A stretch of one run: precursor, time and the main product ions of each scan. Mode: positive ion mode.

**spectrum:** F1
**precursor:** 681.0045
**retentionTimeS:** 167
M/Z	int
70.063	269
98.057	133
126.050	271
127.082	709
129.097	221
155.076	999
156.079	82
167.112	147
186.116	119
195.106	263
198.118	81
226.110	236
244.120	150
252.124	267
283.130	186
283.166	216
349.174	131
380.213	352
477.260	132
574.309	79
629.314	112
629.648	118

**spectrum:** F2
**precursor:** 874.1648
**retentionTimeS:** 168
M/Z	int
147.071	144
226.110	45
227.094	46
244.120	999
245.123	135
331.148	212
380.215	65
504.227	64
504.561	57
536.576	59
536.911	46
607.786	43
608.289	44
663.300	58
727.327	61
727.829	45
755.836	184
756.337	142
756.839	70
804.361	54
804.862	49
874.164	67

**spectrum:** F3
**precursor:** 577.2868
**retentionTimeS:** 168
M/Z	int
70.063	307
98.056	127
110.067	106
126.050	221
127.082	773
129.097	240
155.076	999
167.111	139
195.106	239
198.115	118
226.111	345
244.120	150
252.123	217
283.130	185
283.164	115
349.173	119
354.680	113
380.211	184
403.204	131
451.728	123
500.253	242
500.754	122

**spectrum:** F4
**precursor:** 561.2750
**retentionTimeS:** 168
M/Z	int
70.063	642
98.057	350
115.082	166
126.051	376
127.082	952
129.097	335
155.076	999
167.112	182
195.106	299
198.118	159
213.115	149
226.110	504
244.121	552
252.126	350
283.130	313
283.164	229
310.163	194
341.170	202
349.174	171
380.182	162
380.213	238
407.213	214

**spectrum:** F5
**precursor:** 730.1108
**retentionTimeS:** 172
M/Z	int
70.064	238
98.058	98
126.053	185
127.084	312
129.100	131
147.074	248
155.078	454
157.094	137
167.115	99
185.088	82
195.109	158
226.114	174
244.124	999
245.127	121
252.129	152
283.135	125
283.171	151
331.154	171
380.220	230
477.269	105
496.251	124
504.236	110

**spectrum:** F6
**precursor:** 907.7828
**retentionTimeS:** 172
M/Z	int
70.064	220
126.053	173
127.084	220
129.100	163
155.079	354
157.094	440
185.088	312
195.109	205
226.114	481
244.124	899
283.135	401
283.171	325
380.221	601
457.748	168
477.269	261
574.319	168
598.812	195
720.388	185
762.864	184
763.369	184
817.437	162
907.782	999

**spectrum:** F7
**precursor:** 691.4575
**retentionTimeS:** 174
M/Z	int
70.063	748
115.083	340
126.051	394
127.083	515
129.098	668
155.076	749
157.092	854
185.086	402
186.118	275
195.106	372
198.117	322
226.111	999
252.126	273
266.104	397
283.130	760
283.167	514
311.124	205
323.161	238
380.214	704
477.237	233
477.258	236
662.337	279

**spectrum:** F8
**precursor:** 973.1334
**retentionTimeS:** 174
M/Z	int
70.064	224
126.051	272
127.083	557
129.098	186
155.076	999
157.092	214
167.112	140
185.087	133
195.107	254
198.118	137
226.111	564
244.121	534
252.125	427
283.130	424
283.168	211
349.175	227
380.215	473
477.260	191
762.850	163
921.443	154
921.774	144
973.132	441

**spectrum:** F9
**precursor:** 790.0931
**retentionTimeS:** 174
M/Z	int
70.063	431
115.083	263
126.051	381
127.083	422
129.098	486
155.077	699
157.092	924
167.112	209
185.086	440
195.106	352
198.117	284
226.111	999
244.121	249
252.126	281
266.105	278
283.130	642
283.167	450
380.214	739
477.259	282
662.337	212
762.854	210
763.357	207

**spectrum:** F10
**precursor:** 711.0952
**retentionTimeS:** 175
M/Z	int
70.063	586
98.057	192
115.083	335
126.051	359
127.082	505
129.098	465
155.076	707
157.092	705
167.112	188
185.087	313
186.118	195
195.106	359
198.117	348
226.111	999
252.126	261
266.104	287
283.130	676
283.167	406
323.161	254
380.214	640
477.259	257
662.337	250

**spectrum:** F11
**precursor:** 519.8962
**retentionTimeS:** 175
M/Z	int
70.063	148
86.095	134
87.051	136
110.069	446
115.084	163
120.078	174
129.099	273
133.058	368
136.072	999
137.076	223
155.077	139
226.111	202
233.156	169
244.124	221
370.676	134
422.206	173
436.207	370
436.703	209
503.735	818
504.236	521
504.741	156
517.738	213

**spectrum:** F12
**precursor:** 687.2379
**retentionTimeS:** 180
M/Z	int
70.060	78
86.090	72
133.050	170
136.064	999
137.067	84
157.083	70
226.099	156
231.042	79
233.072	46
248.067	250
249.139	765
250.141	133
251.081	166
277.131	514
278.134	92
279.074	280
280.077	47
283.114	52
411.115	229
412.118	61
555.198	65
687.238	75

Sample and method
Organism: Homo sapiens
Instrument: maXis
This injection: extract: methanol; time: time point 6; material: saliva
Title: SEED - Saliva Metabolomics
